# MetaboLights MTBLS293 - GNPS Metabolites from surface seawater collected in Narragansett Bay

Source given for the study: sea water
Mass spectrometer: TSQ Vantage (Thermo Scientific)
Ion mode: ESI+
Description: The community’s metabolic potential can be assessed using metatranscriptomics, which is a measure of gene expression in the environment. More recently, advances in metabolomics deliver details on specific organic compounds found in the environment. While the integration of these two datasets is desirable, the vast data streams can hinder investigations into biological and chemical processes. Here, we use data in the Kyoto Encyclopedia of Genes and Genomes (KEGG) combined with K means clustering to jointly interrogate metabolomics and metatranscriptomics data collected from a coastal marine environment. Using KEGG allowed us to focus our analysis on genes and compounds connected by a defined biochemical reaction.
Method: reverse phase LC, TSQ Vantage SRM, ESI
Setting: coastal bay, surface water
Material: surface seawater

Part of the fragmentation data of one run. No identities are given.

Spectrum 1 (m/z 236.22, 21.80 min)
220.03 <100>, 219.03 <67>, 218.49 <16>, 216.64 <19>
215.96 <7>, 201.11 <14>, 195.93 <18>, 195.13 <10>
178.12 <11>, 177.22 <9>, 159.16 <8>, 153.15 <12>
147.15 <8>, 88.07 <7>

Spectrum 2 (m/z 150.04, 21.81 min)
149.97 <22>, 138.29 <29>, 129.29 <100>, 121.97 <3>
105.76 <16>

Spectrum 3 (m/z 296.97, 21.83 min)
297.25 <26>, 288.13 <18>, 279.18 <100>, 278.16 <28>
276.31 <20>, 269.22 <9>, 268.23 <10>, 261.03 <9>
255.87 <30>, 255.21 <15>, 253.29 <10>, 215.01 <9>
187.20 <8>, 134.80 <15>

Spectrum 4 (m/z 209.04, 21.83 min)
209.10 <100>, 206.85 <11>, 194.11 <15>, 191.06 <34>
188.08 <9>, 181.00 <16>, 168.00 <18>, 167.20 <11>
163.92 <12>, 163.22 <15>, 150.09 <14>, 149.09 <8>
127.07 <89>, 71.97 <10>

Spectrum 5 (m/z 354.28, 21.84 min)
354.34 <88>, 338.15 <24>, 337.49 <29>, 336.91 <25>
327.20 <15>, 314.33 <29>, 313.65 <67>, 293.27 <14>
273.24 <12>, 269.10 <14>, 176.13 <100>, 175.01 <76>
104.10 <18>, 103.03 <46>

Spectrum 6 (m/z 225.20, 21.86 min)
225.11 <65>, 207.16 <69>, 204.50 <30>, 197.13 <22>
189.25 <19>, 183.89 <38>, 179.08 <12>, 165.97 <10>
164.98 <10>, 149.02 <11>, 146.89 <17>, 144.18 <11>
143.15 <15>, 99.95 <100>

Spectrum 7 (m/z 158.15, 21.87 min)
158.01 <100>, 141.07 <2>, 140.08 <4>, 137.00 <2>
130.01 <2>, 116.78 <12>, 106.85 <2>, 102.03 <49>
75.82 <5>

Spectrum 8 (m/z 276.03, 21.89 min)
276.21 <90>, 258.29 <30>, 257.25 <42>, 237.83 <26>
234.81 <100>, 229.25 <21>, 205.42 <11>, 203.08 <16>
193.07 <16>, 179.14 <11>, 177.24 <13>, 170.09 <15>
169.07 <19>, 135.00 <14>

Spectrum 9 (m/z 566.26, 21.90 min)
549.09 <100>, 547.11 <72>, 531.36 <49>, 503.98 <35>
499.05 <35>, 403.14 <37>, 395.36 <25>, 378.84 <14>
344.58 <18>, 340.55 <37>, 326.42 <25>, 323.22 <36>
230.99 <15>, 212.97 <35>

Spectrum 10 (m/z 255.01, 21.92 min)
255.20 <14>, 239.13 <7>, 237.15 <53>, 236.13 <10>
219.09 <6>, 212.63 <11>, 211.09 <10>, 195.14 <8>
185.11 <7>, 167.25 <6>, 149.03 <6>, 130.07 <25>
109.00 <7>, 87.87 <100>

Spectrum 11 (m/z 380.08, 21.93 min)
380.34 <38>, 371.08 <5>, 361.54 <6>, 343.81 <4>
338.98 <5>, 338.34 <5>, 213.05 <100>, 168.00 <77>
145.00 <2>

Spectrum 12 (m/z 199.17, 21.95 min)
199.22 <100>, 181.18 <67>, 178.41 <10>, 163.18 <8>
157.90 <44>, 153.01 <76>, 142.99 <8>, 110.90 <10>
98.06 <7>, 96.95 <35>, 94.91 <14>, 83.98 <9>
82.99 <14>, 81.11 <7>
